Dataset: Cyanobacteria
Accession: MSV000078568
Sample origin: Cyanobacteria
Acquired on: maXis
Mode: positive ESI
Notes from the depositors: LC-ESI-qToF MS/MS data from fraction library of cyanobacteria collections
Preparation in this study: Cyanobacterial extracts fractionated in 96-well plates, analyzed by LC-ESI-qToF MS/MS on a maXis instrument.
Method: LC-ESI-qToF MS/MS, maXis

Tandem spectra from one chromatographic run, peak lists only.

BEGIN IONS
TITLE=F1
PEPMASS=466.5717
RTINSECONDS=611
85.072 536
133.094 646
208.142 560
239.072 694
242.280 999
368.287 439
375.845 500
381.837 500
389.207 500
423.322 402
442.352 487
END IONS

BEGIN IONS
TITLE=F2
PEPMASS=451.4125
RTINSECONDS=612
107.969 576
175.092 470
244.929 423
284.905 588
306.989 517
320.916 529
328.919 588
329.992 494
334.817 588
337.839 482
368.827 470
381.282 482
383.711 458
384.912 423
396.306 588
413.267 999
448.274 482
449.003 482
END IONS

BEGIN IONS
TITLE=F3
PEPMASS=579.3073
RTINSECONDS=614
106.954 171
226.953 227
407.222 245
420.233 200
434.248 206
475.258 200
488.234 195
489.219 187
491.208 182
492.209 200
503.244 999
504.250 314
533.248 163
535.269 867
536.269 427
537.269 203
551.258 224
576.383 258
END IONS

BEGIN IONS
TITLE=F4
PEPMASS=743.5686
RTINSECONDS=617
184.076 296
226.953 999
243.088 254
272.189 272
319.218 260
378.919 260
410.047 325
472.912 296
488.983 236
494.559 467
498.836 254
522.648 266
540.833 248
582.474 254
604.845 248
651.872 301
678.524 260
740.625 331
END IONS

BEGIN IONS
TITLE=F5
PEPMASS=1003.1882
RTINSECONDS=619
226.951 276
250.920 72
301.177 87
320.858 210
362.935 133
440.149 92
450.159 73
462.846 70
466.544 97
494.564 999
495.566 467
496.578 148
515.715 75
591.330 75
630.867 97
702.858 114
895.043 77
912.813 82
END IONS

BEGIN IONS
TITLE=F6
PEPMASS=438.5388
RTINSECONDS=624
113.058 560
209.085 768
219.139 463
226.808 609
260.912 573
288.928 451
294.982 451
300.793 426
301.175 962
362.024 500
369.155 524
371.162 999
372.164 487
399.198 451
421.411 451
435.278 475
435.477 536
436.238 475
END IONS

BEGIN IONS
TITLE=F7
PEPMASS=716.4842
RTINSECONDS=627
158.963 309
163.000 348
226.951 999
240.900 271
242.920 535
251.121 251
290.236 284
347.219 258
360.160 316
430.917 529
460.219 303
462.225 251
480.561 258
510.863 277
511.907 258
554.168 290
652.736 367
713.443 251
END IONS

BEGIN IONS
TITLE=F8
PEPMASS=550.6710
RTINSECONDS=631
187.060 81
226.958 71
243.172 81
285.812 71
299.363 76
312.326 78
353.073 68
388.653 70
466.312 78
481.271 75
504.264 73
508.545 142
509.313 999
510.320 358
512.321 68
547.834 85
548.659 89
548.845 86
END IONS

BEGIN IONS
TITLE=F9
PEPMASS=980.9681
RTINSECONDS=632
108.951 65
226.953 213
231.998 90
284.089 65
301.180 64
302.186 75
336.936 98
414.775 64
430.438 77
441.307 75
480.568 72
494.565 999
495.309 64
495.567 489
496.565 122
607.770 64
776.821 64
916.225 67
END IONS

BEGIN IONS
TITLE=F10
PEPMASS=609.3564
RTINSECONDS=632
56.059 675
133.984 702
226.950 661
243.175 621
318.994 580
332.218 567
336.929 661
360.799 837
405.955 607
450.214 567
475.213 999
509.547 594
532.530 607
562.269 634
566.290 769
576.888 823
577.283 837
578.275 567
END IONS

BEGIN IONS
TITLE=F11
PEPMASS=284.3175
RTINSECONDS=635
95.969 713
139.888 999
141.171 678
149.093 856
150.135 910
163.121 642
179.153 892
179.931 678
189.922 927
205.060 713
243.878 767
244.883 767
247.240 642
265.141 678
268.303 624
282.275 785
END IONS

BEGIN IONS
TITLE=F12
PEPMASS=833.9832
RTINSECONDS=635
152.149 19
158.961 18
170.104 23
226.951 110
256.971 21
357.053 18
430.914 61
438.483 22
492.558 19
494.568 999
495.569 253
495.662 21
496.463 18
496.573 92
498.918 20
634.900 30
702.865 21
778.768 19
END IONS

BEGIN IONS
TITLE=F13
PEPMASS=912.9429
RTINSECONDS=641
158.964 108
200.973 92
226.952 315
360.951 72
418.004 75
439.170 78
439.504 77
493.589 93
494.566 999
495.569 637
496.539 71
496.574 130
522.745 68
543.021 87
554.409 68
610.055 70
727.285 70
909.651 70
END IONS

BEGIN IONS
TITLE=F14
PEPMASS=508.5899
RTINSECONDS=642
158.962 281
220.745 303
226.953 567
256.264 999
281.843 276
284.293 551
306.895 724
340.353 281
371.163 400
391.110 281
394.802 286
400.911 292
437.205 319
441.292 524
443.333 303
478.279 286
506.564 459
506.963 270
END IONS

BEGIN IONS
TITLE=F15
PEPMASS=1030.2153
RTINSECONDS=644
158.963 96
226.951 244
228.954 68
242.927 96
294.931 105
362.915 151
399.235 79
494.567 256
495.586 109
498.895 89
521.430 84
522.595 999
523.597 410
524.604 144
570.920 86
936.864 74
962.769 68
963.659 74
END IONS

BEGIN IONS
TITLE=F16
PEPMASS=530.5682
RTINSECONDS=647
90.975 222
158.967 300
226.951 999
228.951 189
242.924 177
277.136 193
280.339 243
298.850 226
299.181 197
352.363 234
362.146 247
362.934 395
398.361 312
418.822 189
423.265 206
521.364 193
522.444 181
528.541 263
END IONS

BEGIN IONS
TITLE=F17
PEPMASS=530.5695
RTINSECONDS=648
158.962 313
162.937 157
166.089 153
184.130 174
200.953 160
226.950 999
239.127 205
362.917 379
392.074 171
398.364 174
430.908 195
465.011 164
469.054 174
506.390 181
526.828 164
527.281 157
527.824 191
528.543 348
END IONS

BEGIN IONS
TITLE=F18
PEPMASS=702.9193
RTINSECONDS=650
90.977 114
226.951 731
265.970 70
362.927 435
362.990 65
363.928 92
430.912 999
431.922 120
494.568 82
498.901 336
499.263 66
566.887 166
567.901 112
634.873 101
698.932 64
699.508 82
700.482 106
701.384 145
END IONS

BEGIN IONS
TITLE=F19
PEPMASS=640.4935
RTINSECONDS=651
118.122 301
173.149 272
226.953 795
243.182 341
283.260 312
283.959 272
301.171 999
362.926 369
371.158 301
430.912 817
511.728 284
572.847 284
606.324 284
614.481 284
637.116 278
637.964 420
638.455 488
638.678 341
END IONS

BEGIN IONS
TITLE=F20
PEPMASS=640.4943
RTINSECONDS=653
115.111 583
129.990 596
173.154 638
226.950 999
250.164 555
301.178 790
302.172 583
326.153 583
383.161 569
389.140 583
430.915 596
504.962 680
549.336 610
577.864 763
596.491 583
636.880 860
638.446 902
638.991 610
END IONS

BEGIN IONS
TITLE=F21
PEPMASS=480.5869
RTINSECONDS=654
54.903 999
128.956 719
226.953 841
228.271 894
243.080 912
253.271 789
257.299 789
264.930 701
305.183 701
371.154 719
391.224 684
426.423 719
430.352 859
435.375 807
436.887 754
442.305 876
477.774 771
478.266 912
END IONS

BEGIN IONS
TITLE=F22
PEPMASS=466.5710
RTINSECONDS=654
158.965 368
225.119 291
226.950 808
242.276 291
252.885 284
259.914 276
265.968 447
274.123 411
363.314 298
385.237 291
400.799 284
421.367 354
431.931 333
463.268 531
463.301 333
463.779 375
464.439 333
464.515 999
END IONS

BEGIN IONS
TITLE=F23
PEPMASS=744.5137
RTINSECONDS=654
147.016 542
158.963 799
226.952 999
235.128 514
263.145 456
279.197 456
371.168 561
402.778 466
416.281 466
430.933 942
449.185 438
452.275 456
488.244 656
505.866 485
684.312 456
710.334 456
741.547 485
742.830 542
END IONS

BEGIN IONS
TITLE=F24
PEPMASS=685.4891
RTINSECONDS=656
144.106 352
158.960 316
184.074 331
184.103 316
226.953 999
264.141 403
343.139 302
362.932 482
379.915 316
469.952 331
494.566 496
576.311 331
585.718 324
592.630 338
634.879 338
681.718 403
682.568 309
683.442 482
END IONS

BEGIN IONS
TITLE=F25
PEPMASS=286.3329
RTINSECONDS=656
147.091 181
148.004 170
185.996 133
196.976 147
205.196 144
215.093 166
220.166 144
242.153 166
261.891 177
273.159 133
284.293 999
284.327 140
END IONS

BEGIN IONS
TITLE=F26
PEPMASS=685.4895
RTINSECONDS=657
177.142 243
197.977 238
200.958 238
226.953 787
311.932 238
317.039 285
352.831 316
362.920 430
430.912 300
435.292 254
494.558 357
495.577 352
498.909 279
621.443 254
669.500 347
682.477 243
682.607 295
683.433 999
END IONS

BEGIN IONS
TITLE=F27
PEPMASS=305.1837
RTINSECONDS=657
135.991 507
169.902 651
190.904 594
216.895 637
217.147 680
225.125 839
243.098 666
251.002 868
264.224 579
267.219 811
267.837 535
269.213 680
277.150 753
303.052 623
303.155 999
END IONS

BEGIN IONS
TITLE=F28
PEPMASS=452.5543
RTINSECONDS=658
158.964 304
226.949 608
236.911 333
238.915 348
242.276 311
249.912 311
259.035 999
262.023 348
289.113 304
296.300 297
320.867 290
374.301 297
384.190 369
391.992 369
449.192 340
450.155 304
450.417 413
450.511 478
END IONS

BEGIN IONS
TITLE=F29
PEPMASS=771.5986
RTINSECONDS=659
158.964 312
195.003 129
226.951 999
227.957 210
228.954 121
265.027 123
338.099 136
362.925 367
422.896 144
430.909 315
498.901 753
559.122 121
566.884 150
655.348 115
702.863 157
738.332 121
768.510 155
769.541 178
END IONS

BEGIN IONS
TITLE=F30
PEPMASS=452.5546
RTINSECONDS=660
180.984 719
190.989 999
200.869 771
218.913 648
242.286 631
254.279 999
362.995 736
369.752 876
370.817 648
371.158 719
385.178 648
408.236 999
436.463 648
439.215 771
447.318 806
450.503 771
450.742 876
END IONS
